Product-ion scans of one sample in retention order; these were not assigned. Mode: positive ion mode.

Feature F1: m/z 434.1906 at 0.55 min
x: [76.084,113.117,131.050,146.025,169.095,173.074,173.989,177.002,198.062,218.098,219.098,253.073,254.078,271.117,274.036,292.181,298.182,303.058,323.159,328.076,334.190,346.162,352.083,393.193,405.201,414.057,416.191,432.205,434.186]
intensity: [60,63,92,92,95,86,75,66,60,92,80,92,52,80,72,55,100,75,72,89,69,103,63,60,63,63,57,126,999]

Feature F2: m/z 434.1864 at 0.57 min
x: [112.040,164.025,169.099,170.098,176.091,177.051,177.163,182.113,210.135,217.100,222.148,233.021,234.979,235.086,246.103,249.983,272.141,275.117,283.026,288.145,289.033,323.160,332.134,333.020,344.183,359.130,364.981,371.255,392.183,393.173,415.199,417.055,417.158,432.100,432.132,434.188]
intensity: [46,48,171,51,83,37,55,44,37,39,35,55,53,67,46,53,58,74,55,44,85,77,65,49,49,39,39,44,79,44,39,37,132,46,44,999]

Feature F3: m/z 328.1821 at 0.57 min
x: [80.051,110.098,128.992,135.068,137.108,138.047,142.089,149.017,166.015,178.088,182.076,191.090,191.152,196.061,197.126,200.098,213.120,217.049,228.999,240.066,256.941,265.059,266.068,271.059,284.194,285.201,289.001,302.089,305.056,313.149,317.904,320.115,322.950,326.079,326.124,328.186]
intensity: [80,286,84,67,80,77,71,84,103,100,183,90,132,90,77,125,64,67,84,129,71,112,67,67,999,151,84,67,67,93,167,109,103,74,157,231]

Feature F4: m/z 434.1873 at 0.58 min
x: [80.973,127.081,168.011,169.095,184.143,201.070,203.071,241.004,251.151,257.102,259.120,269.957,276.075,281.142,287.007,298.137,300.119,300.748,301.166,302.166,305.116,306.126,323.151,350.190,357.133,357.226,359.075,362.030,365.163,377.068,385.784,387.009,392.179,407.201,417.172,434.191]
intensity: [45,32,38,140,39,79,39,44,41,29,34,34,38,29,35,34,44,36,48,36,36,39,56,35,34,35,49,35,52,32,44,32,76,29,44,999]

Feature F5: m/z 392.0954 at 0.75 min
x: [110.974,144.021,182.083,191.053,235.111,238.164,269.028,276.893,290.927,312.148,313.082,327.012,330.098,341.026,346.165,347.183,359.155,359.298,368.163,371.110,392.095]
intensity: [62,51,53,65,42,58,40,67,42,51,42,45,47,38,58,100,76,71,45,51,999]

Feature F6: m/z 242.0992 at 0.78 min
x: [84.956,134.061,142.088,192.096,203.089,205.014,225.120,242.101]
intensity: [46,63,49,78,65,38,85,999]

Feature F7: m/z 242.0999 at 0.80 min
x: [101.058,107.052,112.036,118.923,133.103,157.085,165.018,187.035,197.033,203.056,218.929,242.097]
intensity: [64,69,88,43,69,75,93,69,64,110,59,999]

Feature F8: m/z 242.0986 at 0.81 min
x: [81.033,114.055,124.045,140.065,151.849,154.996,155.973,157.106,166.045,169.054,174.052,197.029,214.920,235.015,240.136,242.098]
intensity: [81,78,78,94,74,84,110,113,65,100,139,175,61,87,58,999]

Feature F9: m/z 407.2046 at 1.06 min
x: [199.171,223.958,238.911,258.041,265.969,274.976,284.871,289.938,340.031,347.969,359.239,369.099,370.074,386.214,389.192,394.957,396.937,403.963,407.203]
intensity: [57,39,106,48,57,55,37,41,73,41,71,53,53,64,158,64,51,39,999]

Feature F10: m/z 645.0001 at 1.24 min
x: [300.950,313.938,358.120,365.024,379.170,433.036,450.035,451.153,459.190,464.967,480.074,528.975,549.067,556.818,558.369,562.022,577.068,580.802,588.132,597.130,604.018,624.810,643.319]
intensity: [488,666,355,444,600,600,488,733,422,466,422,444,444,777,999,511,555,422,466,533,600,377,666]

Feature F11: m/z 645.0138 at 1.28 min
x: [236.083,368.225,378.273,385.840,420.992,429.036,435.860,445.122,479.081,502.530,531.959,539.026,544.134,572.999,574.856,586.053,595.918,601.168,608.802,611.993,623.088,624.062,642.921,643.248,645.019]
intensity: [326,206,304,217,195,261,434,250,228,423,478,217,293,423,174,293,293,206,217,174,228,217,282,239,999]

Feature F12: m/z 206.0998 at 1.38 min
x: [89.944,109.102,117.051,118.066,119.065,121.099,132.079,142.061,143.077,144.049,144.083,146.036,146.061,159.093,170.061,171.063,180.979,188.070,189.073,190.078]
intensity: [40,32,28,79,31,24,99,46,48,39,105,31,525,48,56,32,22,999,92,31]

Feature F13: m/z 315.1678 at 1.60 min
x: [87.054,121.065,126.091,128.072,131.117,136.075,140.978,144.099,167.028,185.105,187.062,192.061,198.086,228.968,230.067,264.002,273.059,293.984,296.061,297.141,297.178,313.235,315.168]
intensity: [58,50,85,64,87,61,61,93,42,72,80,56,148,77,82,85,53,85,61,69,77,58,999]

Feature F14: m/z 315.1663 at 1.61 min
x: [95.085,112.048,169.100,180.069,185.049,186.925,187.109,197.109,198.087,233.075,235.016,264.922,274.856,278.107,297.115,297.148,305.155,313.073,315.168]
intensity: [52,57,67,139,72,52,57,52,64,57,82,64,40,47,55,126,50,45,999]

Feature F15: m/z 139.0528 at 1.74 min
x: [79.019,91.055,100.027,100.987,113.034,115.050,126.044,126.976,139.051]
intensity: [67,107,107,76,84,81,174,65,999]

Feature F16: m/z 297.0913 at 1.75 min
x: [133.102,136.051,149.032,155.081,189.140,209.076,212.024,215.030,222.941,227.880,253.060,254.911,261.141,277.085,283.945,295.168,297.091]
intensity: [97,71,81,58,74,71,81,55,81,110,116,55,93,119,113,219,999]

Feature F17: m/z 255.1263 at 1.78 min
x: [89.060,133.085,151.095,177.113,195.125,239.113,239.149,240.146]
intensity: [267,226,30,81,32,23,999,28]

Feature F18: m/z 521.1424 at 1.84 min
x: [176.028,209.016,235.051,236.094,255.100,269.099,330.113,332.085,345.114,353.101,359.071,371.748,382.115,383.046,392.101,419.025,440.148,458.131,479.218,493.153,502.163,506.082,518.227,519.241,521.140]
intensity: [79,76,76,96,93,100,131,131,117,93,65,86,134,65,100,110,83,69,59,103,55,59,152,65,999]

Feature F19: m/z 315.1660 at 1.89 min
x: [87.049,98.099,124.099,126.088,130.088,149.060,167.036,187.105,188.043,188.099,192.890,194.049,196.131,197.099,201.073,202.062,214.137,214.857,219.121,225.053,228.993,232.099,234.115,253.133,260.105,279.140,297.159,301.891,304.168,313.188,315.165]
intensity: [81,74,70,76,63,67,76,65,60,90,51,63,65,60,51,51,165,65,63,60,53,63,67,46,65,65,44,102,111,97,999]

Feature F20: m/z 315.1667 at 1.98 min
x: [87.045,89.077,131.067,141.103,143.112,146.098,152.079,161.814,163.016,183.054,184.151,184.995,187.093,188.041,188.102,198.084,199.090,202.052,246.074,252.877,253.192,259.016,259.089,261.128,263.139,272.104,281.124,284.132,295.132,295.351,298.047,301.228,313.037,313.185,313.215,315.166]
intensity: [308,150,144,96,89,75,120,137,75,72,99,65,120,58,253,86,99,130,72,110,58,72,89,65,92,75,106,86,99,68,79,89,82,192,116,999]

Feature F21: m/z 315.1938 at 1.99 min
x: [76.038,87.044,101.061,112.050,117.999,142.101,153.979,156.098,161.048,163.104,168.123,169.097,175.095,185.077,187.107,188.104,193.130,197.047,209.048,234.148,236.056,238.136,252.141,258.089,263.149,265.198,269.186,279.137,280.945,282.083,287.779,289.039,295.095,297.156,308.043,313.079]
intensity: [574,629,555,462,555,648,481,352,388,333,648,444,352,426,592,925,426,555,407,592,444,426,536,999,944,370,333,407,555,703,333,370,518,925,426,629]

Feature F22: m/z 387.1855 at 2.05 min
x: [116.066,141.067,144.090,146.082,166.031,169.135,175.094,176.081,203.094,205.161,212.023,229.166,234.939,243.135,244.084,244.113,262.008,268.114,280.115,297.161,298.142,299.173,302.061,306.152,334.149,369.146,385.159,387.190]
intensity: [62,107,83,139,62,65,92,47,50,98,68,80,80,157,56,95,80,59,53,148,68,80,53,59,65,47,56,999]

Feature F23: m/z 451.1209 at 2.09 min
x: [133.991,135.054,136.077,138.053,142.937,148.114,202.994,213.125,238.123,239.082,242.063,263.050,271.143,318.030,327.131,331.173,331.873,332.181,338.994,357.055,359.101,363.005,371.952,373.169,391.156,391.222,407.988,412.482,430.146,434.194,434.231,442.260,448.235,448.288,449.201,451.123]
intensity: [44,30,33,38,33,28,24,94,28,33,62,49,25,25,26,124,45,30,39,33,50,28,34,31,26,31,25,53,36,25,31,43,36,30,25,999]

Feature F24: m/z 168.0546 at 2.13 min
x: [84.959,104.029,126.049,126.992,130.050,135.046,139.051,144.961,145.016,146.997,147.038,148.056,151.030,168.054]
intensity: [88,41,124,33,46,37,171,27,48,29,53,69,42,999]

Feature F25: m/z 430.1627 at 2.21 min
x: [124.063,135.009,136.074,164.069,165.072,166.098,175.122,179.067,182.084,198.991,199.106,202.116,203.060,207.043,228.086,245.134,268.939,277.088,286.119,287.098,287.138,288.146,288.949,305.147,306.147,313.103,328.138,331.050,342.118,361.071,381.976,389.106,407.057,414.346,422.664,428.202]
intensity: [80,93,170,689,206,127,87,83,999,73,110,146,67,100,87,226,87,113,117,103,460,166,70,856,97,87,83,100,90,93,120,80,87,97,80,80]

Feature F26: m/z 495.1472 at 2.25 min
x: [180.046,189.040,191.097,191.126,192.098,196.060,218.937,225.979,231.126,238.065,243.120,250.990,272.182,281.173,287.157,297.122,309.122,365.177,370.167,374.800,375.154,375.194,381.075,399.054,431.003,448.170,452.224,459.055,460.114,461.038,476.209,477.187,478.180,491.202,493.265,495.146]
intensity: [24,27,30,43,21,30,30,25,26,24,31,32,30,34,25,25,37,46,32,34,29,50,37,26,32,37,41,29,36,32,34,26,26,22,36,999]

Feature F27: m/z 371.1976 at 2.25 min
x: [87.045,109.062,114.090,119.051,133.045,133.082,140.072,175.043,179.121,180.067,195.127,221.144,229.876,236.093,239.144,243.115,245.938,263.147,273.066,274.099,279.100,282.122,291.111,298.905,307.987,324.178,337.146,337.198,345.229,348.010,349.007,352.137,353.185,354.163,369.178,369.218]
intensity: [269,381,428,491,428,444,444,460,301,444,523,381,381,301,301,349,381,444,396,444,476,428,412,681,396,618,333,428,428,507,412,349,999,285,333,681]

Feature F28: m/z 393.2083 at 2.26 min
x: [121.077,127.088,129.055,142.053,147.091,149.134,160.096,186.959,195.100,211.122,213.023,214.107,217.127,227.120,227.202,230.155,243.145,250.884,254.928,279.157,281.036,289.000,295.140,303.133,305.151,307.128,315.162,350.206,352.180,356.987,365.068,373.143,375.716,391.123,393.210]
intensity: [126,96,66,63,93,105,87,60,90,60,96,75,90,105,90,99,54,72,63,72,66,75,69,84,66,57,72,72,66,93,84,51,60,102,999]

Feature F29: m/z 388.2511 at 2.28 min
x: [84.045,86.095,89.058,121.063,133.086,146.094,151.086,158.057,170.117,183.100,193.085,195.111,197.977,211.086,228.095,239.157,240.068,249.093,254.139,259.127,271.116,278.189,289.137,297.151,298.117,298.158,306.185,335.138,348.039,350.067,363.042,363.146,369.173,371.233,372.233,386.226]
intensity: [356,342,301,616,438,561,342,410,520,397,670,301,438,356,479,342,424,369,383,452,301,506,315,616,438,328,383,301,315,328,575,726,369,999,301,342]

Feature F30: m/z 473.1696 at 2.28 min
x: [107.092,124.988,132.070,133.106,141.068,141.167,162.093,180.990,201.065,211.142,229.150,260.105,269.116,269.138,292.113,295.101,315.084,316.191,331.100,339.223,341.071,359.159,361.091,370.946,386.956,393.208,394.162,394.213,395.163,395.210,398.187,400.214,414.282,430.078,456.039,460.888]
intensity: [39,58,62,39,42,51,36,39,39,65,37,59,42,42,37,36,53,39,41,39,39,41,41,50,50,999,109,126,42,45,37,37,64,37,56,39]

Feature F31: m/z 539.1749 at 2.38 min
x: [133.083,191.084,192.878,193.054,216.965,235.109,236.884,240.131,245.040,254.076,265.063,265.106,273.127,305.027,305.152,307.121,317.182,318.071,321.074,326.111,404.238,419.225,420.233,432.116,437.239,439.224,439.279,440.231,458.207,471.291,504.244,525.068,532.879,537.153,537.284,539.173]
intensity: [36,36,30,47,29,30,29,32,29,36,31,38,30,36,38,30,31,33,32,40,46,171,37,32,105,89,40,43,31,40,33,30,41,33,32,999]

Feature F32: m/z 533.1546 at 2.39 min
x: [84.078,113.060,117.074,133.091,134.095,163.028,191.197,233.066,251.078,261.939,330.971,333.078,359.135,396.081,412.161,415.253,437.234,438.237,453.204,454.207,512.159,513.266,531.158,533.159]
intensity: [26,24,25,38,25,23,36,34,36,27,20,27,34,21,26,42,999,116,64,29,23,22,34,108]

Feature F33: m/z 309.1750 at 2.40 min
x: [97.062,101.062,110.098,132.069,136.100,142.013,144.044,145.007,147.094,148.092,173.988,189.102,191.122,192.147,199.024,201.135,205.107,209.130,210.121,215.113,218.904,224.931,224.992,239.160,244.148,259.008,264.989,266.195,278.089,278.696,283.950,292.179,294.118,296.133,305.820,309.179]
intensity: [20,53,38,25,26,22,27,32,86,20,32,27,18,20,43,24,14,184,46,33,19,22,22,24,21,18,33,24,26,15,19,27,18,16,17,999]

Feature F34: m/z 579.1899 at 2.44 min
x: [116.062,156.011,192.846,231.093,257.105,259.049,260.094,275.165,277.213,279.083,281.142,293.015,295.014,312.024,312.126,320.144,348.033,380.133,390.700,394.142,408.252,415.134,420.072,421.069,430.996,449.184,455.971,463.178,469.059,471.237,510.139,515.282,530.080,552.559,561.258,577.262]
intensity: [108,101,80,74,77,92,89,80,80,74,74,999,74,71,83,92,126,135,120,98,71,77,105,98,77,92,132,98,80,74,71,92,80,105,141,95]

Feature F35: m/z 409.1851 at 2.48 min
x: [349.184,407.189,409.186]
intensity: [116,999,79]

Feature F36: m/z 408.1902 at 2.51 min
x: [349.182,350.185,351.198,408.191]
intensity: [489,111,30,999]

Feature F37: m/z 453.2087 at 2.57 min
x: [95.064,120.066,120.081,144.995,164.987,172.991,175.106,214.075,223.102,231.053,233.072,235.075,236.071,239.096,269.123,272.127,279.198,297.943,302.223,323.240,323.369,337.067,365.136,370.158,377.126,393.202,398.692,401.036,408.183,412.088,414.114,428.235,430.064,441.888,451.260,453.209]
intensity: [16,12,14,9,13,10,13,11,11,9,10,8,16,8,9,9,10,16,10,15,9,18,9,15,11,9,18,10,11,11,14,13,14,11,16,999]

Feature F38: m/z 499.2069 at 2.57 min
x: [124.994,145.015,155.036,160.033,163.029,169.117,189.039,190.037,207.050,215.148,227.104,233.068,237.055,240.127,249.069,251.078,277.098,278.102,295.113,303.108,305.056,307.061,321.122,333.101,393.210,408.112,409.179,416.079,437.957,440.257,453.145,453.202,454.166,454.200,455.219,497.257]
intensity: [38,70,41,37,60,52,59,40,103,54,38,65,45,60,41,198,207,45,43,125,49,45,46,40,41,41,42,41,43,40,56,999,38,207,40,106]

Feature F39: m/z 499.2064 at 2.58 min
x: [145.019,187.026,189.042,207.052,208.985,233.066,251.079,258.136,259.082,265.033,272.104,273.100,277.094,278.100,303.124,321.122,331.106,365.136,366.160,385.181,409.179,410.175,415.237,420.201,435.183,437.234,446.102,453.105,453.201,454.213,455.207,457.071,479.251,496.164,496.234,497.260]
intensity: [114,31,121,152,37,106,227,27,37,30,51,34,57,48,70,47,30,35,41,34,120,94,26,26,29,32,26,30,999,155,106,33,27,27,71,67]

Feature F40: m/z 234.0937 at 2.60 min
x: [126.044,129.029,139.051,146.041,147.036,148.056,155.044,160.044,160.990,161.066,163.029,168.054,171.043,174.086,175.081,176.974,177.006,177.052,178.991,181.062,181.096,182.004,183.074,184.082,189.043,190.053,203.070,204.075,205.091,206.093,216.137,217.063,224.889,225.081,234.093]
intensity: [58,75,173,75,107,72,72,143,58,703,115,58,49,87,45,47,52,86,70,45,73,65,140,66,65,52,87,63,399,65,52,44,68,70,999]

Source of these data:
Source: Homo sapiens
Instrument: maXis
Study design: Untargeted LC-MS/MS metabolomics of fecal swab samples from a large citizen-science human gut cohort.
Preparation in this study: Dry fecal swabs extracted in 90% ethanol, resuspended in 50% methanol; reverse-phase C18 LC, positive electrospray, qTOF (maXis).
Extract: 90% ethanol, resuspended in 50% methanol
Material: feces
Clinical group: healthy
Title: AmericanGut3K dataset
